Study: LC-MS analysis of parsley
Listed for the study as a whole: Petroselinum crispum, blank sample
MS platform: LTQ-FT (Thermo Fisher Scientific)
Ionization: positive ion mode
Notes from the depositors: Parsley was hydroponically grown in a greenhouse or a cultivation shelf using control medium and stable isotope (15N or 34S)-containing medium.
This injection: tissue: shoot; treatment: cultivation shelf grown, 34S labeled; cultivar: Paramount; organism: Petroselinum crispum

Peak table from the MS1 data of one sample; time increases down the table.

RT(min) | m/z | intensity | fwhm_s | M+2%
11.50 | 870.547 | 7.9e4 | 13 | -
11.50 | 784.588 | 7.7e4 | 9 | -
11.50 | 674.483 | 7.4e4 | 52 | -
11.50 | 481.779 | 7.2e4 | 44 | -
11.50 | 954.508 | 6.8e4 | 9 | -
11.50 | 364.780 | 5.7e4 | 7 | -
11.50 | 208.883 | 5.6e4 | 21 | -
11.50 | 374.803 | 5.5e4 | 16 | -
11.50 | 710.630 | 5.2e4 | 17 | -
11.50 | 378.804 | 5.1e4 | 12 | -
11.50 | 564.719 | 5.0e4 | 41 | -
11.50 | 830.656 | 4.2e4 | 9 | -
11.50 | 450.788 | 4.2e4 | 42 | -
11.50 | 622.677 | 4.1e4 | 8 | -
11.50 | 832.581 | 4.0e4 | 8 | -
11.50 | 1004.523 | 3.9e4 | 8 | -
11.50 | 344.859 | 3.7e4 | 14 | -
11.50 | 906.577 | 3.7e4 | 5 | -
11.52 | 1127.636 | 1.4e5 | 43 | -
11.52 | 1124.113 | 1.2e5 | 52 | -
11.52 | 502.664 | 1.2e5 | 10 | -
11.52 | 789.883 | 1.0e5 | 10 | -
11.52 | 616.664 | 9.9e4 | 12 | -
11.52 | 1130.463 | 9.3e4 | 13 | -
11.52 | 881.577 | 8.2e4 | 10 | -
11.52 | 518.464 | 8.1e4 | 52 | -
11.52 | 483.072 | 8.0e4 | 47 | -
11.52 | 786.583 | 7.9e4 | 12 | -
11.52 | 520.464 | 7.5e4 | 49 | -
11.52 | 615.792 | 7.1e4 | 49 | -
11.52 | 560.759 | 7.1e4 | 52 | -
11.52 | 520.338 | 6.9e4 | 49 | -
11.52 | 759.705 | 6.8e4 | 9 | -
11.52 | 611.605 | 6.5e4 | 31 | -
11.52 | 448.741 | 6.5e4 | 13 | -
11.52 | 518.339 | 6.0e4 | 50 | -
11.52 | 1098.514 | 5.8e4 | 16 | -
11.52 | 952.508 | 5.8e4 | 10 | -
11.52 | 425.330 | 5.8e4 | 8 | -
11.52 | 750.987 | 5.6e4 | 47 | -
11.52 | 1038.468 | 5.0e4 | 9 | -
11.52 | 872.545 | 4.9e4 | 8 | -
11.52 | 850.625 | 4.9e4 | 14 | -
11.52 | 1118.869 | 4.4e4 | 42 | -
11.52 | 934.587 | 4.3e4 | 14 | -
11.52 | 611.952 | 4.3e4 | 44 | -
11.52 | 1005.519 | 4.2e4 | 14 | -
11.52 | 755.631 | 4.2e4 | 9 | -
11.52 | 664.658 | 4.1e4 | 8 | -
11.52 | 518.713 | 3.9e4 | 45 | -
11.52 | 480.706 | 3.8e4 | 48 | -
11.52 | 539.595 | 3.7e4 | 12 | -
11.55 | 596.743 | 1.3e5 | 17 | -
11.55 | 612.647 | 1.2e5 | 49 | -
11.55 | 208.884 | 9.7e4 | 9 | -
11.55 | 864.602 | 9.2e4 | 9 | -
11.55 | 702.624 | 8.9e4 | 12 | -
11.55 | 499.796 | 8.6e4 | 5 | -
11.55 | 837.595 | 7.8e4 | 14 | -
11.55 | 868.549 | 7.8e4 | 13 | -
11.55 | 258.900 | 7.1e4 | 10 | -
11.55 | 1353.996 | 6.8e4 | 41 | -
11.55 | 652.699 | 6.8e4 | 14 | -
11.55 | 952.512 | 6.5e4 | 10 | -
11.55 | 921.603 | 5.9e4 | 8 | -
11.55 | 738.660 | 5.7e4 | 10 | -
11.55 | 788.584 | 5.6e4 | 24 | -
11.55 | 519.587 | 5.2e4 | 53 | -
11.55 | 730.719 | 4.5e4 | 12 | -
11.55 | 674.742 | 4.4e4 | 9 | -
11.55 | 884.572 | 4.2e4 | 13 | -
11.55 | 480.813 | 4.2e4 | 45 | -
11.55 | 690.186 | 3.7e4 | 6 | -
11.55 | 564.129 | 3.7e4 | 22 | -
11.57 | 932.590 | 1.3e5 | 16 | -
11.57 | 795.614 | 1.3e5 | 13 | -
11.57 | 667.719 | 1.3e5 | 11 | -
11.57 | 747.089 | 1.3e5 | 47 | -
11.57 | 748.643 | 1.3e5 | 40 | -
11.57 | 1132.461 | 1.2e5 | 10 | -
11.57 | 753.634 | 1.0e5 | 16 | -
11.57 | 675.750 | 9.9e4 | 50 | -
11.57 | 512.782 | 9.7e4 | 16 | -
11.57 | 668.673 | 9.6e4 | 14 | -
11.57 | 1014.553 | 9.5e4 | 14 | -
11.57 | 481.134 | 9.5e4 | 49 | -
11.57 | 627.691 | 9.2e4 | 17 | -
11.57 | 1016.551 | 9.1e4 | 14 | -
11.57 | 518.838 | 8.2e4 | 51 | -
11.57 | 752.636 | 7.8e4 | 10 | -
11.57 | 753.679 | 7.6e4 | 9 | -
11.57 | 480.492 | 7.6e4 | 39 | -
11.57 | 797.618 | 7.4e4 | 14 | -
11.57 | 1100.512 | 7.4e4 | 12 | -
11.57 | 919.604 | 7.1e4 | 8 | -
11.57 | 585.711 | 7.0e4 | 16 | -
11.57 | 695.679 | 6.7e4 | 8 | -
11.57 | 1050.498 | 6.5e4 | 13 | -
11.57 | 920.558 | 6.3e4 | 12 | -
11.57 | 653.698 | 6.2e4 | 14 | -
